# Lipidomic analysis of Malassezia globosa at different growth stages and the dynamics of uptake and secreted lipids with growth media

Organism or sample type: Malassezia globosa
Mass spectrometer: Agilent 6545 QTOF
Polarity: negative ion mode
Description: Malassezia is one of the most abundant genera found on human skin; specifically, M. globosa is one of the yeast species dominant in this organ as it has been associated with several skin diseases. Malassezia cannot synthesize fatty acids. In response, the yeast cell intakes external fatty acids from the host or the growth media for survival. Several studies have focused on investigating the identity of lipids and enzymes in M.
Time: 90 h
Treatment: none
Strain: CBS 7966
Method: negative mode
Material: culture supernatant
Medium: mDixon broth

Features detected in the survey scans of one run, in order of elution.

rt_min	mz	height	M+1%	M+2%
26.78	172.830	1.1e3	-	-
26.78	169.834	1.0e3	-	-
26.80	461.330	1.4e3	-	-
26.80	166.041	9.5e2	-	-
26.81	414.311	1.5e3	-	-
26.81	102.005	1.0e3	-	-
26.81	487.364	2.2e3	41	-
26.81	413.309	1.8e3	-	-
26.81	444.322	1.5e3	-	-
26.81	429.268	1.3e3	-	-
26.81	136.862	1.2e3	-	-
26.81	128.002	1.0e3	-	-
26.82	446.320	1.8e3	-	-
26.82	501.362	1.8e3	51	-
26.82	657.395	1.4e3	46	-
26.82	415.315	2.6e3	-	-
26.83	500.366	1.3e3	-	-
26.83	460.334	1.0e3	-	-
26.84	471.333	1.4e3	-	-
26.85	444.354	1.0e3	-	-
26.85	139.007	1.6e3	-	-
26.87	474.315	1.7e3	-	-
26.87	399.312	1.1e3	-	-
26.88	232.013	1.2e3	-	-
26.89	543.317	1.3e3	-	-
26.90	128.999	1.7e3	-	-
26.90	472.316	1.5e3	-	-
26.90	725.643	1.2e3	-	-
26.91	113.003	1.8e3	-	-
26.91	415.313	2.1e3	-	-
26.92	447.315	2.3e3	-	-
26.92	416.325	1.7e3	-	-
26.92	501.307	1.3e3	40	64
26.93	558.323	1.1e3	-	-
26.93	337.206	1.6e3	-	-
26.94	102.005	1.1e3	-	-
26.95	112.007	1.5e3	-	-
26.95	134.894	2.7e3	-	-
26.95	339.201	2.2e3	-	-
26.95	118.996	1.2e3	-	-
26.95	572.312	1.0e3	-	-
26.96	593.131	1.1e3	-	-
26.96	154.984	1.1e3	-	-
26.96	381.232	9.4e2	-	-
26.96	515.362	9.5e2	36	-
26.97	769.622	1.4e3	71	-
26.97	518.321	9.4e2	-	-
26.97	326.189	1.0e3	-	-
26.97	824.633	9.4e2	-	-
26.98	533.315	1.5e3	-	-
26.99	175.873	1.2e3	-	-
27.00	265.149	1.3e3	-	-
27.00	415.318	2.0e3	-	-
27.01	116.928	2.5e3	-	-
27.01	825.630	1.6e3	-	-
27.02	429.304	2.5e3	-	-
27.02	147.064	1.0e3	-	-
27.02	559.326	1.2e3	-	-
27.03	557.370	1.6e3	40	-
27.03	556.372	1.2e3	-	-
27.03	558.313	9.7e2	-	-
27.04	163.004	9.8e2	-	-
27.05	428.308	1.5e3	-	-
27.05	504.321	1.5e3	-	-
27.05	443.321	1.1e3	-	-
27.05	118.000	1.0e3	-	-
27.05	513.329	1.7e3	-	-
27.05	418.326	1.2e3	-	-
27.05	162.007	9.5e2	-	-
27.06	501.326	1.2e3	-	-
27.06	100.933	1.0e3	-	-
27.06	218.928	2.1e3	-	-
27.07	462.333	1.2e3	-	-
27.07	530.321	2.1e3	-	-
27.08	490.320	1.7e3	-	-
27.08	335.013	1.1e3	-	-
27.08	502.323	1.0e3	-	-
27.08	532.319	1.7e3	-	-
27.09	116.920	1.1e3	-	-
27.10	517.321	2.0e3	-	-
27.10	826.632	1.2e3	-	-
27.10	558.331	1.1e3	-	-
27.10	515.359	9.9e2	53	-
27.10	186.957	9.5e2	-	-
27.11	129.021	1.4e3	-	-
27.11	463.318	1.4e3	-	-
27.12	249.022	1.1e3	-	-
27.13	503.322	1.4e3	-	-
27.13	158.976	1.2e3	-	-
27.13	247.061	1.2e3	-	-
27.14	505.318	1.8e3	-	-
27.14	491.321	1.2e3	-	-
27.15	103.002	2.6e3	-	-
27.16	559.329	1.7e3	-	-
27.16	533.319	1.4e3	-	-
27.16	435.313	1.1e3	-	-
27.16	475.309	1.3e3	36	-
27.18	116.025	1.1e3	-	-
27.18	174.007	2.3e3	-	-
27.18	232.012	1.4e3	-	-
27.18	475.306	1.3e3	-	-
27.19	190.019	1.2e3	-	-
27.22	147.009	2.1e3	-	-
27.23	114.936	2.2e3	-	-
27.23	233.009	1.7e3	-	-
27.23	150.004	1.1e3	-	-
27.24	128.999	1.3e3	-	-
27.26	207.011	1.9e3	-	-
27.27	142.925	1.7e3	-	-
27.27	177.001	1.3e3	-	-
27.27	249.022	9.9e2	-	-
27.28	193.012	1.9e3	-	-
27.29	174.024	1.1e3	-	-
27.29	206.014	1.8e3	-	-
27.29	223.028	1.4e3	-	-
27.30	191.016	1.8e3	-	-
27.30	489.323	1.7e3	-	-
27.31	192.015	1.4e3	-	-
27.32	219.030	1.7e3	-	-
27.32	223.024	1.1e3	-	-
27.33	186.007	1.3e3	-	-
27.34	175.004	2.7e3	-	-
27.34	187.003	1.8e3	-	-
27.37	194.010	1.0e3	-	-
27.37	128.999	1.0e3	-	-
27.37	157.015	2.4e3	-	-
27.38	160.008	2.3e3	-	-
27.38	235.024	1.0e3	-	-
27.39	248.024	1.4e3	-	-
27.39	146.012	1.4e3	-	-
27.41	201.023	1.5e3	-	-
27.42	109.009	1.1e3	-	-
27.42	119.025	1.1e3	-	-
27.42	231.014	9.6e2	-	-
27.43	151.000	1.3e3	-	-
27.43	247.025	1.6e3	-	-
27.43	104.021	1.2e3	-	-
27.45	249.021	2.0e3	-	-
27.46	233.009	1.8e3	-	-
27.48	201.023	1.2e3	-	-
27.49	246.026	1.1e3	-	-
27.51	223.020	1.5e3	-	-
27.51	107.013	1.1e3	-	-
27.52	148.008	2.3e3	-	-
27.53	175.022	1.9e3	-	-
27.53	218.032	1.3e3	-	-
27.53	235.024	9.9e2	-	-
27.56	152.019	1.4e3	-	-
27.58	220.027	2.1e3	-	-
27.63	221.024	2.2e3	-	-
27.63	223.025	1.6e3	-	-
27.64	181.010	1.1e3	-	-
27.65	176.020	2.1e3	-	-
27.65	239.060	1.8e3	-	-
27.66	116.026	1.0e3	-	-
27.67	127.897	1.2e3	-	-
27.69	196.026	1.0e3	-	-
27.69	180.013	9.9e2	-	-
27.71	174.025	1.3e3	-	-
27.72	177.017	2.6e3	-	-
27.73	155.874	1.3e3	-	-
27.73	116.934	1.0e3	-	-
27.78	223.798	2.7e3	-	-
27.78	223.021	1.5e3	-	-
27.81	109.009	1.2e3	-	-
27.87	223.029	9.9e2	-	-
27.88	119.026	1.0e3	-	-
27.88	218.033	9.7e2	-	-
27.89	151.021	1.1e3	-	-
27.91	107.025	1.3e3	-	-
27.91	134.877	9.7e2	-	-
27.95	189.837	1.0e3	-	-
27.97	182.921	1.1e3	-	-
27.99	116.026	1.1e3	-	-
28.02	157.871	1.1e3	-	-
28.05	249.020	1.1e3	-	-
28.07	171.831	1.9e3	-	-
28.15	157.007	9.6e2	-	-
28.17	149.004	1.1e3	-	-
28.18	1055.867	1.7e3	29	-
28.18	148.008	1.0e3	-	-
28.20	138.860	1.2e3	-	-
28.20	134.877	9.7e2	-	-
28.20	181.010	1.0e3	-	-
28.23	189.837	9.5e2	-	-
28.24	223.021	1.4e3	-	-
28.27	221.800	1.6e3	-	-
28.28	223.021	1.9e3	-	-
28.30	189.837	9.6e2	-	-
28.34	149.005	1.2e3	-	-
28.36	239.060	9.9e2	-	-
28.39	157.872	1.2e3	-	-
28.40	168.836	1.8e3	-	-
28.40	155.011	2.2e3	-	-
28.40	104.001	1.5e3	-	-
28.42	232.764	9.4e2	-	-
28.43	204.016	1.2e3	-	-
28.43	225.796	1.5e3	-	-
28.43	159.010	1.0e3	-	-
28.47	179.013	2.2e3	-	-
28.48	182.988	1.8e3	-	-
28.50	175.023	1.0e3	-	-
28.51	155.874	1.3e3	-	-
28.53	222.023	1.5e3	-	-
28.54	110.007	9.7e2	-	-
28.55	181.010	1.3e3	-	-
28.56	157.007	9.7e2	-	-
28.56	127.897	9.5e2	-	-
28.57	153.016	2.2e3	-	-
28.58	156.009	1.1e3	-	-
28.58	109.041	1.4e3	-	-
28.59	178.016	2.2e3	-	-
28.59	132.879	1.1e3	-	-
28.61	107.025	1.8e3	-	-
28.64	172.831	2.4e3	-	-
28.64	119.025	1.0e3	-	-
28.65	152.019	1.7e3	-	-
28.65	132.021	1.2e3	-	-
28.68	109.008	1.7e3	-	-
28.69	160.008	1.2e3	-	-
28.69	176.020	1.6e3	-	-
28.70	180.013	9.6e2	-	-
28.73	174.828	1.4e3	-	-
28.74	146.962	1.0e3	-	-
28.74	151.000	9.9e2	-	-
28.75	111.004	1.5e3	-	-
28.77	130.017	1.5e3	-	-
28.80	199.019	1.1e3	-	-
28.80	264.966	9.8e2	-	-
28.81	134.877	1.0e3	-	-
28.85	175.023	9.9e2	-	-
28.85	221.024	1.9e3	-	-
28.85	132.880	9.4e2	-	-
28.86	116.025	1.5e3	-	-
28.91	170.833	2.5e3	-	-
28.91	108.012	1.3e3	-	-
28.96	109.008	1.3e3	-	-
28.97	154.015	1.8e3	-	-
28.99	109.041	1.2e3	-	-
29.04	176.020	1.4e3	-	-
29.05	160.008	1.2e3	-	-
29.08	197.023	1.2e3	-	-
29.10	116.935	9.5e2	-	-
29.12	146.908	9.6e2	-	-
29.13	204.016	1.1e3	-	-
29.16	157.014	1.0e3	-	-
29.17	157.871	1.3e3	-	-
29.18	111.005	1.2e3	-	-
29.23	138.860	1.2e3	-	-
29.23	182.921	1.0e3	-	-
29.25	174.956	1.4e3	-	-
29.26	107.026	1.1e3	-	-
29.27	284.268	9.4e2	-	-
29.29	180.923	1.3e3	-	-
29.29	219.030	1.1e3	-	-
29.30	223.020	1.1e3	-	-
29.33	107.013	1.2e3	-	-
29.38	154.015	1.2e3	-	-
29.41	181.010	1.3e3	-	-
29.43	151.021	1.2e3	-	-
29.46	146.962	1.3e3	-	-
29.48	161.004	1.5e3	-	-
29.49	114.936	1.2e3	-	-
29.51	106.041	9.6e2	-	-
29.54	119.025	1.3e3	-	-
29.56	182.988	1.7e3	-	-
29.57	207.010	1.0e3	-	-
29.59	107.013	1.1e3	-	-
29.62	155.011	1.3e3	-	-
29.64	116.025	1.7e3	-	-
29.65	132.021	1.2e3	-	-
29.70	157.872	1.2e3	-	-
29.71	284.268	1.1e3	-	-
29.71	225.014	9.5e2	-	-
29.71	955.971	1.7e3	-	-
29.73	221.024	1.7e3	-	-
29.76	132.879	9.5e2	-	-
29.79	127.897	1.0e3	-	-
29.79	264.967	1.0e3	-	-
29.82	181.011	1.3e3	-	-
29.85	205.014	1.6e3	-	-
29.88	178.016	1.7e3	-	-
29.90	116.026	1.5e3	-	-
29.90	109.041	1.4e3	-	-
29.91	161.005	1.4e3	-	-
29.94	130.017	1.6e3	-	-
29.95	204.016	1.4e3	-	-
30.03	202.019	1.0e3	-	-
30.03	222.023	1.2e3	-	-
30.03	134.877	9.6e2	-	-
30.08	160.008	1.1e3	-	-
30.10	121.041	1.0e3	-	-
30.10	154.015	9.8e2	-	-
30.11	109.041	1.6e3	-	-
30.15	182.989	1.9e3	-	-
30.24	107.025	1.4e3	-	-
30.29	130.017	1.5e3	-	-
30.29	149.005	9.4e2	-	-
30.33	134.877	9.8e2	-	-
30.36	203.017	9.9e2	-	-
30.42	138.860	1.3e3	-	-
30.42	134.877	9.8e2	-	-
30.43	207.010	1.3e3	-	-
30.44	223.021	1.4e3	-	-
30.45	161.004	1.2e3	-	-
30.46	106.041	9.9e2	-	-
30.50	109.041	1.5e3	-	-
30.52	116.026	1.3e3	-	-
30.52	127.897	9.9e2	-	-
30.56	222.023	1.0e3	-	-
30.59	107.025	1.5e3	-	-
30.63	219.030	1.0e3	-	-
30.63	153.016	1.7e3	-	-
30.63	220.028	1.2e3	-	-
30.68	119.025	1.4e3	-	-
30.72	222.023	1.0e3	-	-
30.80	249.020	9.8e2	-	-
30.84	149.004	1.0e3	-	-
30.86	109.041	1.7e3	-	-
30.87	178.017	1.8e3	-	-
